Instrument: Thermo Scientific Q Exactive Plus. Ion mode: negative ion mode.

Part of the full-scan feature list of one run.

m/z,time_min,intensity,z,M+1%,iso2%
217.1194,2.75,1.2e5,-,-,-
161.0820,2.78,9.4e4,1,9,-
89.0245,2.79,7.1e5,-,-,-
187.8612,2.81,8.5e4,-,-,-
267.0737,2.82,3.7e5,1,11,-
477.1727,2.82,1.6e5,-,-,-
117.0194,2.83,4.2e5,-,-,-
89.0245,2.87,6.8e5,-,-,-
88.9881,2.87,6.7e5,-,-,-
253.1309,2.88,3.8e5,1,12,-
299.1363,2.88,7.7e4,1,10,-
175.0614,2.91,9.2e4,1,9,-
88.9882,2.93,4.8e5,-,-,-
244.1305,2.93,8.5e4,-,-,-
117.0194,2.97,3.9e5,-,-,-
201.1247,3.00,2.6e5,-,-,-
158.0824,3.01,3.5e5,-,-,-
152.0354,3.01,2.4e5,1,8,-
303.1023,3.02,1.1e5,1,14,6
208.0652,3.04,1.7e5,-,-,-
88.9881,3.05,6.6e5,-,-,-
158.0824,3.05,3.9e5,1,8,-
87.0452,3.06,6.3e5,-,-,-
89.0245,3.07,6.9e5,-,-,-
117.0194,3.07,3.6e5,-,-,-
216.0129,3.07,9.6e4,-,-,-
230.9600,3.08,1.4e5,-,-,-
87.0452,3.09,7.3e5,1,4,-
88.9881,3.09,6.2e5,-,-,-
113.0245,3.09,1.2e5,1,7,-
275.9576,3.09,7.6e4,1,13,-
269.1146,3.14,2.5e5,1,13,-
198.9366,3.17,5.1e5,-,-,-
231.1353,3.19,1.4e5,-,-,-
88.9881,3.22,6.5e5,-,-,-
163.0072,3.26,2.7e5,-,-,-
89.0245,3.27,7.1e5,-,-,-
232.0288,3.27,1.3e5,1,10,5
230.0131,3.30,1.6e5,1,9,5
88.9882,3.32,6.9e5,-,-,-
245.1146,3.34,9.0e4,1,10,-
90.9860,3.35,4.3e5,1,2,4
163.0072,3.35,6.4e5,1,6,5
259.1302,3.37,7.1e5,1,11,2
281.0993,3.39,1.5e5,-,-,-
203.0829,3.46,1.3e5,-,-,-
207.9315,3.47,4.0e5,-,-,-
89.0245,3.48,7.0e5,-,-,-
241.8992,3.48,3.4e5,1,2,22
216.8772,3.49,8.1e4,-,-,-
88.9881,3.51,6.5e5,-,-,-
214.8803,3.51,2.6e5,-,-,-
207.0876,3.51,7.5e5,1,8,1
116.9286,3.56,2.7e5,-,-,-
88.9881,3.57,6.2e5,-,-,-
207.9189,3.57,7.5e4,-,-,-
165.0307,3.58,3.6e5,-,-,-
221.0670,3.60,9.2e4,1,10,-
201.1248,3.64,1.5e5,1,10,-
165.0307,3.68,4.4e5,-,-,-
187.1091,3.69,2.3e5,1,9,-
346.1623,3.70,9.9e4,1,13,-
231.1353,3.71,1.1e5,1,11,-
117.0194,3.71,3.0e5,-,-,-
235.9264,3.72,4.2e5,-,-,-
89.0245,3.73,6.8e5,-,-,-
208.0617,3.73,9.0e4,-,-,-
244.0288,3.77,1.2e5,1,11,-
165.0307,3.78,5.7e5,-,-,-
245.0969,3.80,8.6e4,1,17,-
245.1145,3.83,1.1e5,1,13,-
89.0245,3.85,7.1e5,-,-,-
208.0651,3.85,4.8e5,1,8,5
117.0195,3.85,3.3e5,-,-,-
101.0245,3.85,2.0e5,-,-,-
566.1781,3.86,9.4e4,2,53,-
160.0406,3.89,3.0e5,-,-,-
162.0563,3.89,1.4e5,-,-,-
413.0995,3.89,1.2e5,1,19,-
274.0337,3.89,1.1e5,1,12,-
291.0239,3.89,7.5e4,1,14,-
255.1242,3.90,3.8e5,1,13,-
153.0195,3.91,1.9e5,1,8,-
259.1303,3.91,8.4e4,1,13,-
277.1196,3.93,7.3e5,1,14,1
99.0452,3.94,1.2e5,-,-,-
189.0771,3.96,1.3e5,1,8,-
281.9458,3.96,1.3e5,1,8,21
233.0183,3.96,1.3e5,1,8,-
264.9557,3.96,9.9e4,1,10,15
121.0408,3.96,8.5e5,1,5,-
112.9857,3.96,5.8e5,-,-,-
309.9533,3.96,8.8e4,1,11,-
218.0131,3.98,1.1e5,1,10,-
204.0305,4.00,2.5e5,1,11,-
146.9661,4.01,3.0e5,-,-,-
89.0246,4.02,6.4e5,-,-,-
216.0880,4.02,2.4e5,1,9,-
187.0616,4.02,7.4e4,1,10,-
184.0618,4.03,6.7e5,1,8,-
